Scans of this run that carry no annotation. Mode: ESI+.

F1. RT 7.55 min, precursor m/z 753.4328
325.1808	3
495.2619	3
552.3141	4
685.4323	100
686.4376	49
687.4422	22
709.3676	3
749.8408	5
751.4834	6

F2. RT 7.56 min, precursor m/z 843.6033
178.1653	1
226.9479	1
430.9433	1
590.0601	1
607.3882	3
608.3790	1
663.4544	1
702.8990	1
759.9196	2
775.7721	1
826.5287	2
840.1687	2
841.1248	1
841.3249	1
843.5912	100

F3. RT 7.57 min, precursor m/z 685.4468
685.4359	100

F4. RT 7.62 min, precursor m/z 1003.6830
285.1148	28
303.1256	24
313.1114	27
331.1204	36
359.1143	35
377.1218	95
378.1324	18
395.1336	30
547.2518	21
659.3716	28
772.5031	20
831.5164	19
883.6192	26
943.6485	45
944.6530	30
1000.7053	39
1001.7109	25
1003.6702	100

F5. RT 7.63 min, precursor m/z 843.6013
430.9074	2
656.6739	3
716.8470	3
756.6907	3
840.1582	3
840.6235	2
841.1450	4
841.6307	19
843.5896	100

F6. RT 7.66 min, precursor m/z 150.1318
120.0814	2
134.0970	9
135.1056	41
136.1078	5
150.1299	100

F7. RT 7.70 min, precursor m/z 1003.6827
285.1142	40
313.1083	39
331.1177	44
333.1374	29
349.1329	28
359.1145	34
377.1279	81
451.1820	22
659.3783	21
771.5040	31
772.5024	28
831.5272	20
940.6793	20
943.6550	56
944.6470	38
1000.7141	41
1001.7187	54
1003.6733	100

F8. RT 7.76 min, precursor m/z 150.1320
120.1066	3
134.1234	26
135.1318	100
136.1348	12

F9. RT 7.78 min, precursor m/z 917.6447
261.1627	29
305.1633	33
333.1565	20
351.1801	36
521.3360	34
633.4832	55
690.5512	35
745.6343	29
746.6350	25
802.7052	35
803.6929	29
805.6622	49
806.6628	36
857.7748	100
858.7864	54
859.7864	28
914.8441	74
915.8466	60

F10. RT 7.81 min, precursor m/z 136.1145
120.1040	40
121.1129	100
122.1175	18
134.1231	67

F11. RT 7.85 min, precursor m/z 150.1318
120.1278	6
134.1487	19
135.1568	100
136.1600	10

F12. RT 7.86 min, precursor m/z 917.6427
287.1974	31
305.2228	26
315.2074	20
333.2251	30
351.2421	64
633.6035	54
634.6011	33
690.6796	21
745.7689	85
746.7745	41
802.8578	25
803.8619	22
805.8132	44
857.9379	100
858.9420	56
859.9548	24
915.0171	57
916.0211	44

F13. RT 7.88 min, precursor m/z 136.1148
120.1261	35
121.1346	100
122.1370	10
134.1484	19

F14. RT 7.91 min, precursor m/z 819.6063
150.1833	33
392.4210	18
483.4128	16
521.4674	25
537.4672	20
550.6238	19
593.5577	24
595.5765	34
596.5746	27
649.6432	16
662.7896	17
685.6899	16
705.7211	80
706.7261	28
707.7361	87
708.7510	46
709.7498	19
817.8900	100

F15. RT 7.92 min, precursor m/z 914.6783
259.1991	16
287.2078	14
305.2197	24
333.2237	31
351.2441	44
521.4373	14
633.6019	31
634.6069	13
689.6852	13
690.6830	15
745.7685	61
746.7676	21
801.8505	12
802.8554	13
805.8177	20
857.9383	100
858.9393	49
913.0034	14

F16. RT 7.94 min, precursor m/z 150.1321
120.1267	4
122.1417	2
134.1492	22
135.1567	100
136.1590	14

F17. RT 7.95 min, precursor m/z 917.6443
259.1971	36
287.2020	27
305.2165	44
315.2065	25
333.2219	66
351.2402	66
521.4254	34
633.5983	61
634.5997	40
745.7662	80
746.7723	42
747.7736	25
805.8130	33
857.9358	100
858.9356	74
859.9393	29
915.0131	37
916.0114	34

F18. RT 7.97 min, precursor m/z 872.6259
212.1993	100
214.2339	31
244.2886	27
431.0731	17
569.5677	22
768.4763	32
867.8142	17
868.9976	29
870.9686	38

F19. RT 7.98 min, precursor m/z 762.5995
207.2188	40
240.2511	29
260.2297	31
262.2385	37
280.2675	30
306.2619	50
336.3414	53
382.3708	26
392.4325	71
448.5064	45
494.5374	76
495.5388	49
538.5322	45
606.6955	100
607.6891	67
650.7074	95
651.7069	66
759.8552	34

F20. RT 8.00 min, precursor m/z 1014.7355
285.2231	37
331.2450	26
342.3022	34
349.2628	74
406.3377	37
446.3470	27
670.6859	36
782.8390	34
785.8080	35
840.8776	42
842.8938	42
843.8980	28
953.0428	59
954.0385	26
955.0577	58
956.0664	29
958.0257	40
1013.0912	100

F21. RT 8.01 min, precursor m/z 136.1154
120.1264	44
121.1334	100
122.1381	7
134.1537	9

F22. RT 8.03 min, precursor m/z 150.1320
120.1279	7
134.1495	24
135.1573	100
136.1609	14

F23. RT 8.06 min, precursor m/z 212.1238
119.1074	59
120.1074	8
195.1666	100
196.1707	14

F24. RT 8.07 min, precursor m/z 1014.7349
257.2154	35
303.2410	58
314.2973	34
331.2481	43
342.3030	41
349.2623	100
367.2801	35
370.3070	41
406.3395	62
670.6855	59
728.7127	46
782.8568	38
840.8798	35
953.0454	36
955.0627	85
956.0651	43
958.0322	63
1013.0914	86

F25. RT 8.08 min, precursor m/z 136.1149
120.1271	25
121.1361	100
122.1395	11

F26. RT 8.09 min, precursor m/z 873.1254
212.2048	100
363.0635	19
394.0392	21
634.9539	25
776.3993	24
870.0015	19

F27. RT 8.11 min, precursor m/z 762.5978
260.2300	22
262.2496	44
290.2470	21
306.2591	44
336.3503	25
382.3657	28
418.4303	18
419.4309	16
432.4764	16
492.5205	41
494.5385	71
538.5510	23
604.6818	16
606.6985	41
607.7134	20
608.7322	15
650.7081	100
651.7178	34

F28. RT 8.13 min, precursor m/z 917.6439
241.1777	27
259.1961	53
287.2023	43
293.2859	74
294.2899	23
305.2225	70
311.2289	37
323.2395	22
333.2273	73
351.2447	89
352.2486	27
633.6093	37
635.6164	22
745.7699	66
746.7730	25
857.9440	100
858.9429	58
859.9559	54

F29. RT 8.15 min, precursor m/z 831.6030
190.1926	6
221.1770	6
265.1699	13
421.3111	7
477.3923	12
495.4039	19
533.4793	11
589.5639	20
590.5771	6
607.5737	47
608.5824	11
609.5910	8
645.6304	10
719.7443	100
720.7433	41
721.7621	15
771.8704	9
775.8246	13

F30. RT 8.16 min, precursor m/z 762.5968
280.2670	22
288.2311	18
306.2515	31
316.2335	21
318.3276	21
334.2603	43
336.3429	22
383.3716	15
432.4614	15
492.5284	20
494.5395	53
538.5410	46
604.6866	21
606.7051	16
607.7187	16
650.7080	100
651.7123	56
760.8444	21

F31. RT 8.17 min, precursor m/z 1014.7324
285.2184	30
303.2363	52
314.2905	24
321.2577	29
331.2428	34
342.3021	25
349.2617	100
367.2780	24
388.3284	32
406.3437	23
670.6906	24
782.8529	34
845.8675	28
955.0619	39
956.0621	20
958.0273	29
959.0349	27
1013.0892	46

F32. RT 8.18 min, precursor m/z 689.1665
150.1884	34
167.1216	30
225.1391	19
268.0910	31
269.0881	19
301.1716	22
359.1705	40
360.1678	33
361.1673	50
425.7486	21
629.6086	21
630.6083	21
645.7088	22
685.7072	69
686.4024	39
686.7059	100
687.0717	38
687.3909	38

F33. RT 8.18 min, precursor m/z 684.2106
167.1218	17
225.1357	35
226.1244	15
239.1852	18
267.1021	28
285.1281	42
299.1825	50
300.1854	18
341.1476	75
343.1377	17
355.2102	93
359.1671	100
360.1609	31
361.1674	40
419.1675	14
429.2451	42
629.6131	43
630.6205	20

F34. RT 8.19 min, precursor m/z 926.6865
516.4066	32
532.4916	58
572.5057	25
628.5831	26
642.6466	25
643.6818	73
644.6746	45
645.6689	33
646.6140	32
702.7009	56
704.7185	34
756.8286	50
814.8587	100
815.8536	43
816.8587	44
817.8672	34
868.9938	48
870.0033	29

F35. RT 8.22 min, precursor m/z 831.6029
150.1788	5
477.3835	10
495.4059	22
533.4716	5
534.4691	4
551.4862	15
589.5548	14
590.5522	5
607.5767	65
608.5828	20
609.5838	4
645.6429	7
663.6680	13
719.7436	100
720.7446	60
721.7495	17
775.8230	10
776.8265	8

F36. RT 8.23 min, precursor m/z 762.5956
128.0801	15
260.2262	26
262.2442	22
302.2816	15
306.2533	27
320.3064	14
352.2712	18
362.3380	41
380.3526	15
426.3698	34
492.5139	22
494.5296	40
538.5351	50
539.5408	25
606.6990	29
650.7029	100
651.7100	42
652.7224	15

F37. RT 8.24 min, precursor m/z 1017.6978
285.2193	36
303.2387	51
313.2230	23
314.2890	43
331.2452	35
342.3039	19
349.2581	100
350.2591	19
367.2791	31
670.6849	26
782.8397	19
842.8846	20
955.0649	27
956.0546	26
958.0178	36
959.0151	38
1015.0977	53
1016.1080	56

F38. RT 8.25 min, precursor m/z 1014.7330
285.2220	32
296.2772	34
303.2381	54
321.2570	35
331.2418	45
349.2597	100
360.3183	21
367.2767	39
388.3185	45
406.3365	27
670.6793	39
782.8439	46
842.8953	25
845.8569	30
955.0548	48
956.0681	29
958.0405	28
1013.0909	43

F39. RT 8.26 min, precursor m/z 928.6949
323.2346	19
532.4914	15
628.5783	10
644.6522	26
702.6871	14
756.8210	11
757.8146	9
814.8412	21
815.8487	24
816.8560	18
817.8538	9
819.8270	9
868.9892	28
869.9965	11
871.9601	10
872.9560	9
926.0439	13
927.0174	100

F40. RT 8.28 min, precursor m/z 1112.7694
324.3173	45
334.3076	29
352.3252	39
362.3193	33
370.3414	45
380.3277	39
398.3398	100
399.3521	32
416.3635	40
426.3489	26
444.3662	92
445.3693	28
880.9218	41
940.9612	35
993.0943	27
994.0914	24
1053.1348	54
1054.1365	57

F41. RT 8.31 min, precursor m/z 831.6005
391.3490	6
421.2267	4
477.3044	11
495.3123	12
496.3128	8
533.3680	10
551.3824	5
589.4428	13
607.4594	45
608.4637	20
609.4654	6
645.5137	8
663.5245	10
719.6030	100
720.6058	46
721.6139	12
773.7269	6
775.6788	9

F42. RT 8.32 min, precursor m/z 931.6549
259.1452	60
277.1613	27
305.1612	65
323.1736	77
532.3847	29
644.5369	39
647.4980	29
756.6810	35
759.6462	45
760.6425	28
816.7072	24
819.6752	23
868.8272	29
871.7863	62
872.7955	52
927.8545	27
928.8557	100
929.8684	63

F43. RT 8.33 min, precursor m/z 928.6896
259.1479	31
277.1617	15
305.1614	27
323.1712	37
532.3875	26
644.5343	22
647.4993	14
703.5472	16
756.6788	22
759.6310	17
814.6999	28
815.6948	14
819.6719	14
868.8226	22
869.8241	15
871.7998	28
872.8004	15
926.8441	100

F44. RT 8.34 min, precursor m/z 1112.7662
334.2415	41
352.2638	54
353.2664	33
370.2738	45
380.2575	55
398.2693	79
426.2674	35
444.2876	100
445.2832	31
463.3116	25
820.7214	28
880.7607	50
940.7932	48
992.9047	31
993.9235	28
1052.9377	46
1053.9401	32
1054.9525	29

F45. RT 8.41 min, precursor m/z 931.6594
259.0987	31
277.1084	15
287.0942	20
305.1062	48
323.1163	37
324.1180	14
532.2858	14
644.4147	21
756.5377	14
757.5458	16
759.5033	23
868.6631	20
869.6643	14
871.6311	40
872.6343	25
928.6858	45
929.6920	43
931.6550	100

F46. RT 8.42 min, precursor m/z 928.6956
259.1011	17
287.0922	20
305.1037	41
323.1150	37
362.1642	15
532.2938	14
644.4196	37
756.5424	34
759.5087	19
814.5484	17
816.5643	17
819.5283	15
868.6674	37
869.6756	18
871.6328	33
872.6296	26
926.6681	46
928.6849	100

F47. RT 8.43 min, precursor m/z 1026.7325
280.1751	15
308.1648	17
326.1774	23
336.1650	15
354.1733	15
372.1867	17
382.1647	14
400.1746	20
418.1857	32
419.1860	14
570.3064	21
682.4361	32
794.5563	23
854.5818	16
907.6870	14
966.6990	33
967.7086	24
1026.7251	100

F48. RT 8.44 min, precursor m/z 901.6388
420.8826	2
430.9150	2
621.4069	2
658.8189	2
745.4617	2
831.5975	25
832.6014	14
833.6070	9
834.5965	3
899.3288	1
899.6378	6
899.9685	5
901.6341	100

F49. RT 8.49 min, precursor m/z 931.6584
259.0988	27
277.1072	17
287.0973	18
305.1035	40
323.1129	61
587.3555	19
644.4142	15
699.4815	18
756.5381	12
759.5018	24
819.5211	13
868.6651	13
869.6640	14
871.6277	38
872.6359	23
928.6873	36
929.6942	31
931.6516	100

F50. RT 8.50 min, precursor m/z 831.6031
267.0929	4
421.1470	3
477.2139	3
495.2251	8
533.2671	5
547.3077	3
551.2784	3
589.3463	3
607.3466	16
608.3516	3
645.3929	2
646.4178	2
664.4026	2
719.4763	35
720.4747	16
721.4776	4
773.6019	3
831.5977	100

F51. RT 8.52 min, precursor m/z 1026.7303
280.1658	10
308.1628	15
326.1747	27
336.1619	12
354.1663	11
372.1803	23
382.1661	14
400.1786	19
418.1902	29
570.2982	15
682.4277	28
794.5489	33
795.5580	16
854.5768	14
906.6822	17
966.7054	31
967.7062	26
1026.7197	100

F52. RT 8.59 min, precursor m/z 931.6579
259.0998	26
277.1064	18
287.0939	27
305.1037	53
323.1124	67
324.1145	14
587.3550	32
644.4170	14
645.4229	13
647.3698	13
699.4809	31
759.4972	21
868.6556	13
871.6238	51
872.6268	33
928.6789	40
929.6878	37
931.6447	100

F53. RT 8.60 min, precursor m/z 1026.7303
280.1673	32
326.1741	92
336.1588	52
354.1686	81
372.1793	55
400.1817	39
418.1885	66
419.1841	38
570.3056	61
630.3321	36
682.4255	85
683.4202	35
742.4421	42
794.5463	100
795.5559	39
854.5708	42
966.6891	68
967.6977	91

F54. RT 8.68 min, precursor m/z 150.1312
120.0786	1
134.0963	11
135.1044	53
136.1078	5
150.1284	100

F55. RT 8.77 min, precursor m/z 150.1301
110.0053	1
120.0822	2
134.0980	12
135.1054	46
136.1050	5
150.1286	100

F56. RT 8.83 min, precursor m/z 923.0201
306.9539	26
321.9311	47
545.9628	57
563.9630	25
565.9588	100
677.9757	52
699.3765	39
718.3174	23
758.2703	36
774.9664	35
778.3772	35
789.9940	72
790.9991	26
798.0267	36
923.0084	95

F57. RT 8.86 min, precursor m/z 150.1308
120.0818	1
134.0958	11
135.1053	47
136.1072	5
137.1195	1
150.1285	100

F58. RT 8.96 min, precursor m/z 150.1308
134.0971	6
135.1055	44
136.1103	4
150.1289	100

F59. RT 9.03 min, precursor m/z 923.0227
299.9378	15
319.9339	31
341.9365	25
413.9374	27
433.9464	17
451.9569	16
453.9473	36
454.9472	19
565.9633	67
657.9764	18
677.9746	100
706.6462	20
740.6302	21
789.9844	59
791.9902	21
823.5850	21
898.2504	18
923.0184	78

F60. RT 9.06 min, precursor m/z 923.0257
259.9462	26
299.9179	23
321.9216	46
431.9477	35
433.9468	40
454.9326	25
565.9589	69
566.9670	22
657.9775	54
660.3227	29
675.9634	25
677.9747	98
729.9465	29
766.9139	33
789.9868	89
790.9968	35
798.8019	29
923.0247	100

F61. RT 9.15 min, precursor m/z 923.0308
250.9192	17
319.9250	16
321.9300	51
433.9560	16
452.9508	16
453.9552	26
543.9579	26
545.9476	33
565.9640	33
675.9880	24
677.9701	100
678.9717	16
699.5957	17
729.6188	17
745.7370	16
780.3704	18
789.9872	92
790.9841	20

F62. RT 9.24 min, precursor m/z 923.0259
182.9722	17
319.9354	21
321.9259	34
442.7452	19
453.9564	28
454.9175	20
545.9553	17
565.9582	68
657.9748	18
675.9756	18
677.9831	77
678.9697	42
754.3089	17
789.9736	76
790.9830	21
791.9164	19
898.2099	19
923.0128	100

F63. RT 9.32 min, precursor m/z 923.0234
247.9366	20
321.9416	25
413.9378	22
433.9414	33
451.9600	26
453.9541	36
454.9413	32
545.9415	27
565.9654	58
574.3907	20
657.9713	33
677.9858	60
678.9850	20
734.6062	23
789.9880	100
791.0014	41
881.3095	20
923.0238	91

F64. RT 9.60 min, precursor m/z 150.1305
134.0934	5
135.1058	64
136.1112	6
148.1228	6
150.1291	100

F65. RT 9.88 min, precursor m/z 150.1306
134.0960	13
135.1051	65
136.1068	5
150.1291	100

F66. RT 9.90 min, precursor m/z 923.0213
161.0303	18
175.9873	27
259.9215	24
319.9320	19
321.9326	26
341.9309	27
453.9489	18
454.9312	14
521.9601	15
545.9642	35
565.9650	28
586.9236	16
677.9797	81
678.9537	14
691.4441	18
789.9963	93
807.9891	19
923.0186	100

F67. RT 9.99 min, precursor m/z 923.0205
175.9889	22
247.9485	22
341.9394	26
342.9234	22
433.9347	26
451.9559	18
453.9488	24
543.9739	22
545.9639	26
555.7125	20
563.9547	23
565.9681	46
657.9785	19
677.3757	19
677.9807	92
789.9987	100
818.9885	19
923.0245	96

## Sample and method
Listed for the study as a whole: unidentified soil organisms, unidentified plant colonizing microorganisms
MS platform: micrOTOF-Q II
Preparation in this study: Swabs soaked in ethyl acetate used to sample plant surfaces and soil; extracts analysed by LC-MS on a micrOTOF-Q II.
Run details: extract: ethyl acetate; material: leaf swab
Title: Tomato Plant 3D Swabs with controls
Tags: plants, microbiome, soil
Repository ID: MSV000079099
